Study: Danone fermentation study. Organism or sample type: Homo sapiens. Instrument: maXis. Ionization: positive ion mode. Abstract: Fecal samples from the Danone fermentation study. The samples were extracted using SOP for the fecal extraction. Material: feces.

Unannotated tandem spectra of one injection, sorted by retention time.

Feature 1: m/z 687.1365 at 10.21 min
687.137 | 10000
685.488 | 808
685.433 | 904
685.143 | 453
684.805 | 399
684.473 | 290
679.452 | 168
621.407 | 168
496.333 | 162
467.313 | 257
447.295 | 233
438.289 | 215
380.249 | 150
305.871 | 216
273.192 | 219
248.165 | 184
247.829 | 240
244.162 | 194
233.175 | 215
215.145 | 192
186.122 | 323
175.133 | 167
157.122 | 176
117.091 | 316
101.095 | 163
99.080 | 276
87.044 | 431
81.032 | 258

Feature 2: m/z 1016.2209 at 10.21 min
1016.224 | 10000
1014.281 | 783
1013.731 | 1292
1013.220 | 893
1012.730 | 1854
996.188 | 1305
995.675 | 1580
995.183 | 2197
994.675 | 2061
969.663 | 1305
932.133 | 865
911.623 | 1016
854.580 | 838
853.590 | 1882
796.546 | 1346
795.537 | 1140
738.508 | 1992
737.501 | 975
680.452 | 851
679.456 | 851
621.412 | 1044
563.373 | 1388
213.112 | 701
175.133 | 838
115.078 | 975
101.099 | 1360
99.081 | 975
87.044 | 3462

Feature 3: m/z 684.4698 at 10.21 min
684.467 | 9019
680.469 | 3750
679.457 | 10000
677.449 | 4255
621.412 | 6460
563.380 | 8154
505.340 | 7114
467.815 | 5239
447.290 | 4673
438.296 | 4197
389.252 | 7681
380.246 | 4197
365.135 | 4285
331.212 | 5386
325.218 | 3691
306.204 | 3721
305.872 | 7769
286.860 | 5835
267.177 | 7441
247.830 | 4465
233.173 | 4851
215.146 | 4375
186.125 | 5537
175.135 | 3691
157.125 | 3721
117.092 | 6338
99.081 | 6904
87.044 | 8184

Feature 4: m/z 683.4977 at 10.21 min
681.543 | 3767
679.469 | 7603
621.412 | 7354
563.378 | 3521
505.334 | 5405
496.335 | 6929
447.294 | 9644
438.289 | 6167
409.270 | 6792
389.251 | 4463
380.244 | 7915
366.138 | 9688
365.136 | 8408
363.918 | 4058
325.218 | 6997
313.201 | 4014
306.206 | 3499
305.871 | 6772
286.858 | 4014
267.178 | 5249
247.832 | 8071
233.175 | 3699
215.145 | 6411
186.124 | 6680
157.123 | 4080
117.091 | 10000
87.044 | 7690
81.031 | 5562

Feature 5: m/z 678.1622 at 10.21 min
676.493 | 421
676.122 | 403
675.952 | 483
675.505 | 368
675.442 | 670
621.411 | 559
563.378 | 359
554.385 | 439
505.326 | 479
496.833 | 430
447.295 | 758
438.785 | 470
366.141 | 2045
365.136 | 10000
338.111 | 1153
337.105 | 5000
313.197 | 638
306.212 | 346
267.176 | 373
247.833 | 900
233.173 | 457
186.124 | 430
175.131 | 767
117.093 | 608
115.076 | 798
101.098 | 599
99.080 | 710
87.042 | 523

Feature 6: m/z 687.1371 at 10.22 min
687.137 | 10000
685.482 | 687
685.440 | 729
685.149 | 529
684.805 | 216
684.464 | 319
679.461 | 284
621.418 | 207
563.374 | 300
505.333 | 155
496.334 | 219
447.290 | 182
438.286 | 261
389.250 | 268
363.916 | 167
325.218 | 264
305.871 | 161
286.856 | 239
273.185 | 199
267.179 | 271
247.833 | 315
244.165 | 173
186.124 | 172
157.122 | 174
117.091 | 397
99.080 | 172
87.044 | 281
81.031 | 252

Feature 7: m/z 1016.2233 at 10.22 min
1016.230 | 10000
1014.247 | 1611
1009.690 | 1088
996.178 | 1045
995.701 | 1234
995.175 | 2090
994.668 | 2380
912.629 | 1161
853.590 | 2380
796.557 | 987
795.546 | 2220
737.490 | 2744
680.468 | 1292
679.466 | 1742
621.425 | 1873
619.405 | 1262
563.380 | 2482
505.337 | 2191
417.238 | 972
389.253 | 1437
371.239 | 1030
291.215 | 958
203.125 | 1292
200.125 | 1118
117.090 | 2177
115.074 | 1088
88.048 | 1088
87.043 | 6240

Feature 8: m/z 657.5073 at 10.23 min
657.509 | 9497
655.541 | 721
655.487 | 1144
655.436 | 596
654.534 | 1035
654.509 | 925
654.421 | 674
613.550 | 486
589.419 | 502
587.544 | 941
428.788 | 486
375.243 | 486
372.249 | 486
365.156 | 784
358.287 | 502
351.226 | 533
339.112 | 627
337.126 | 486
325.261 | 580
318.178 | 2883
317.174 | 10000
272.174 | 627
255.006 | 502
237.150 | 690
229.132 | 517
229.087 | 596
137.104 | 580
86.935 | 549

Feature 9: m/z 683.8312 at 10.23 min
680.464 | 3638
679.463 | 8364
622.423 | 3481
621.419 | 4961
563.379 | 3638
505.337 | 6733
496.833 | 3911
467.313 | 4902
447.289 | 6538
438.288 | 5410
409.268 | 3989
380.244 | 3989
366.138 | 4397
365.139 | 3716
325.221 | 4980
306.207 | 5952
305.872 | 6636
273.180 | 3716
267.177 | 3269
244.166 | 5586
215.143 | 4182
186.125 | 4377
175.131 | 5332
117.090 | 10000
115.077 | 4065
99.082 | 4534
87.044 | 8115
81.033 | 3501

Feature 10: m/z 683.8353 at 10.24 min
680.475 | 4524
679.461 | 7314
664.458 | 5146
663.451 | 4399
621.418 | 6113
563.381 | 4836
505.338 | 4946
496.330 | 5166
495.270 | 4353
447.292 | 4509
439.207 | 4055
438.292 | 5708
389.249 | 3948
380.245 | 3977
365.138 | 4399
325.220 | 5054
305.870 | 7910
273.186 | 4463
267.178 | 5166
247.830 | 4399
233.175 | 4243
186.123 | 8516
175.133 | 5117
157.125 | 3806
117.090 | 10000
99.080 | 3884
87.044 | 5259
81.031 | 4104

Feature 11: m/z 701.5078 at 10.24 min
701.509 | 10000
699.987 | 2184
699.629 | 658
699.471 | 2145
698.951 | 3948
698.840 | 1013
698.547 | 974
698.457 | 4514
697.564 | 803
686.793 | 461
686.119 | 566
448.277 | 434
441.291 | 487
419.254 | 2172
409.262 | 474
380.249 | 434
370.741 | 579
365.144 | 776
325.313 | 474
273.183 | 737
131.032 | 447
117.091 | 447
90.976 | 513
89.049 | 605
81.031 | 671

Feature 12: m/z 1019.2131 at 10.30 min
1019.213 | 10000
1017.684 | 1771
1017.461 | 91
1017.354 | 84
1017.236 | 712
1016.737 | 1116
1016.232 | 1132
1015.711 | 513
1015.210 | 392
995.190 | 137
969.669 | 155
912.641 | 106
911.626 | 184
853.586 | 189
795.545 | 151
738.501 | 102
737.499 | 207
680.463 | 77
679.459 | 153
621.417 | 222
563.379 | 176
447.293 | 142
389.253 | 87
313.201 | 99
175.131 | 92
117.090 | 134
99.079 | 100
87.044 | 102

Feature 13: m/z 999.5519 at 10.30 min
686.438 | 743
685.439 | 1892
339.111 | 311
338.109 | 1510
337.105 | 10000

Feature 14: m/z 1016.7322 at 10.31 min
1016.733 | 10000
1015.206 | 3484
1014.758 | 967
1014.256 | 880
1013.737 | 828
995.189 | 1220
994.674 | 1263
970.676 | 949
969.672 | 1576
912.651 | 1333
911.639 | 1377
853.582 | 836
796.545 | 1019
795.543 | 2465
737.502 | 2979
680.456 | 810
679.463 | 2850
622.414 | 732
621.421 | 2117
563.383 | 1795
505.335 | 2308
448.299 | 1159
447.293 | 1350
233.174 | 758
175.132 | 1237
99.080 | 1473
87.042 | 1925
81.030 | 1359

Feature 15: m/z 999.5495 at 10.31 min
999.557 | 226
686.436 | 795
685.435 | 1603
338.108 | 2269
337.104 | 10000

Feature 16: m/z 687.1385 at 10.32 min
687.139 | 10000
685.437 | 6465
685.151 | 461
679.464 | 313
621.420 | 261
563.375 | 153
505.330 | 137
467.312 | 194
447.294 | 226
438.286 | 207
409.271 | 251
389.256 | 152
325.220 | 208
305.875 | 236
267.177 | 257
247.832 | 216
233.174 | 208
215.145 | 166
186.125 | 232
175.132 | 161
117.091 | 284
99.080 | 220
87.044 | 144

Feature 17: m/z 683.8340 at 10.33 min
680.465 | 3997
679.461 | 8696
664.462 | 4888
663.460 | 7769
621.419 | 6152
607.396 | 3909
563.375 | 9639
506.336 | 3472
505.342 | 5449
496.331 | 5527
495.266 | 6943
467.811 | 3721
467.315 | 5591
447.293 | 10000
439.209 | 4424
438.285 | 5576
409.262 | 4324
389.255 | 6577
331.210 | 3584
305.871 | 5239
286.859 | 4949
247.830 | 3909
215.145 | 4312
186.127 | 5503
175.132 | 6455
117.091 | 8657
99.081 | 5449
81.030 | 3684

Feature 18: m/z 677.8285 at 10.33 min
663.454 | 3608
621.410 | 1311
607.395 | 1285
552.334 | 919
551.328 | 2168
525.353 | 931
505.334 | 1305
496.836 | 1193
496.324 | 1149
495.268 | 2236
467.809 | 938
447.293 | 1490
439.207 | 2590
438.783 | 882
438.287 | 988
409.266 | 1434
389.248 | 1938
383.140 | 1136
366.141 | 2236
365.136 | 10000
337.104 | 5024
273.189 | 876
267.179 | 1522
247.830 | 2739
215.146 | 950
186.122 | 901
175.131 | 1112
117.091 | 2224

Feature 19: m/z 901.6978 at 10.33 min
901.697 | 10000
900.141 | 603
899.969 | 1140
899.893 | 536
899.690 | 1849
899.612 | 2976
899.290 | 509
899.115 | 872
898.954 | 684
898.892 | 778
898.713 | 617
898.671 | 617
898.263 | 590
897.972 | 550
897.658 | 845
879.106 | 603
778.523 | 697
763.588 | 536
686.800 | 965
615.441 | 509
613.426 | 576
556.298 | 509
532.438 | 536
380.265 | 563
337.104 | 603
283.264 | 657
255.062 | 523
241.099 | 496

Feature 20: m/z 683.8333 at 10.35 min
680.473 | 5449
679.466 | 10000
664.457 | 4089
621.417 | 8540
563.377 | 4697
505.337 | 6631
496.327 | 3960
467.810 | 3525
467.308 | 7646
447.295 | 7544
438.787 | 3657
438.287 | 5288
409.269 | 6113
389.251 | 4219
380.245 | 3511
366.139 | 3816
351.228 | 3743
305.874 | 6533
286.859 | 3916
267.178 | 6113
248.166 | 3496
247.831 | 5103
244.166 | 5015
233.176 | 4912
175.134 | 3728
117.093 | 4495
99.081 | 7183
87.044 | 4263

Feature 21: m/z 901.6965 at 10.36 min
901.696 | 10000
900.116 | 787
899.944 | 981
899.710 | 479
899.617 | 1163
899.279 | 684
899.139 | 479
898.976 | 707
898.672 | 1106
898.309 | 707
897.671 | 1300
884.991 | 399
879.591 | 992
878.587 | 547
856.108 | 490
815.575 | 490
815.028 | 570
715.512 | 502
591.376 | 559
573.381 | 399
559.526 | 536
539.361 | 479
533.333 | 388
337.105 | 650
284.272 | 525
283.264 | 821
133.996 | 433
87.045 | 638

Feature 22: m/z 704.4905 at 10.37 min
704.489 | 1948
702.493 | 1605
701.550 | 1907
701.508 | 2085
700.487 | 686
699.151 | 672
698.645 | 741
688.480 | 754
687.486 | 1399
687.128 | 1810
686.802 | 2786
640.396 | 672
445.268 | 672
437.274 | 754
418.264 | 837
417.256 | 1248
371.242 | 837
366.134 | 2085
365.134 | 10000
301.207 | 809
175.134 | 741
157.124 | 659
117.091 | 1111

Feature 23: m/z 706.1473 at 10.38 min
706.149 | 10000
704.490 | 1281
703.817 | 793
703.506 | 685
702.520 | 529
699.491 | 421
688.139 | 409
687.804 | 938
687.478 | 565
687.138 | 2404
686.803 | 1604
679.460 | 409
496.846 | 367
496.337 | 517
387.236 | 439
367.140 | 505
366.140 | 1653
365.134 | 6162
337.103 | 397
325.206 | 403
233.177 | 367
229.139 | 379
215.148 | 342
206.137 | 367
203.133 | 463
200.123 | 577
117.091 | 607
87.046 | 1082

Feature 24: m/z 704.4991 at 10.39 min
702.528 | 1036
702.503 | 976
701.582 | 1394
701.527 | 2749
701.470 | 976
701.406 | 1135
701.144 | 1135
700.957 | 1135
687.133 | 2330
686.801 | 1832
419.251 | 1334
417.258 | 2271
366.138 | 2649
365.136 | 10000
365.088 | 1892
305.872 | 2371
200.124 | 2668
175.132 | 2471
87.045 | 2191
81.031 | 1235

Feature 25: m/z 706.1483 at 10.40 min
706.150 | 10000
704.501 | 1133
704.155 | 699
704.088 | 294
703.817 | 915
703.525 | 427
687.470 | 624
687.143 | 1525
686.805 | 1869
679.462 | 380
641.444 | 334
563.376 | 298
419.254 | 524
366.142 | 1542
365.137 | 4543
344.220 | 255
325.220 | 416
305.878 | 452
287.189 | 294
227.817 | 276
215.146 | 283
175.130 | 413
117.093 | 1055
101.096 | 273
87.044 | 699
81.032 | 269

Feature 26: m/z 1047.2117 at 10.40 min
1047.212 | 10000
1045.247 | 3118
1044.741 | 1600
1044.540 | 482
1044.240 | 1323
1043.902 | 441
1043.269 | 400
1043.209 | 390
1042.723 | 461
1025.235 | 328
1020.633 | 349
1019.195 | 482
1018.694 | 800
1018.197 | 564
1001.869 | 410
997.673 | 328
959.623 | 451
782.227 | 349
706.329 | 400
687.159 | 369
635.888 | 359
621.004 | 359
389.254 | 461
385.372 | 318
383.271 | 380
311.190 | 431
157.108 | 380
87.045 | 913

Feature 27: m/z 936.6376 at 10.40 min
936.641 | 10000
934.673 | 1991
934.159 | 1508
933.659 | 726
933.152 | 726
932.920 | 484
932.761 | 469
932.643 | 1309
932.136 | 1379
929.234 | 484
914.141 | 1366
803.230 | 455
792.768 | 455
739.590 | 484
727.977 | 441
702.438 | 512
686.567 | 654
685.418 | 441
643.431 | 427
615.447 | 512
604.907 | 455
603.427 | 484
337.104 | 583
315.208 | 526
293.201 | 469
283.267 | 1693
215.163 | 569
157.120 | 654

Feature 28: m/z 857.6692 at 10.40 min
857.671 | 10000
855.674 | 1191
855.583 | 797
854.625 | 641
853.715 | 509
853.535 | 320
838.116 | 337
803.879 | 353
803.237 | 452
802.881 | 575
802.229 | 731
789.614 | 444
622.430 | 312
582.359 | 353
525.356 | 551
496.832 | 370
447.299 | 345
412.284 | 337
409.274 | 452
391.136 | 378
378.825 | 312
351.731 | 329
284.267 | 847
283.265 | 1068
203.128 | 353
157.120 | 501
133.084 | 312
87.044 | 772

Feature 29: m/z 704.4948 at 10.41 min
704.494 | 5557
702.615 | 1202
702.562 | 1638
702.496 | 2527
701.592 | 1516
701.544 | 1447
686.802 | 2595
679.463 | 1394
621.421 | 1289
447.317 | 1708
419.256 | 2334
408.272 | 1202
366.143 | 1255
365.136 | 10000
363.914 | 1934
325.224 | 1812
258.164 | 1167
233.175 | 1777
203.126 | 1219
175.133 | 1708
157.123 | 1342
117.089 | 2805
87.044 | 3640

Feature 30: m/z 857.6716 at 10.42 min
857.670 | 10000
855.659 | 602
855.627 | 573
854.616 | 594
854.562 | 486
853.713 | 906
853.658 | 355
803.557 | 319
803.215 | 797
802.867 | 326
671.451 | 333
670.476 | 442
641.914 | 355
559.531 | 536
554.379 | 442
506.342 | 348
496.332 | 370
467.308 | 522
360.253 | 326
283.271 | 355
233.173 | 435
175.031 | 319
159.114 | 326
117.088 | 312
101.075 | 377
99.079 | 486
90.977 | 522
87.045 | 377
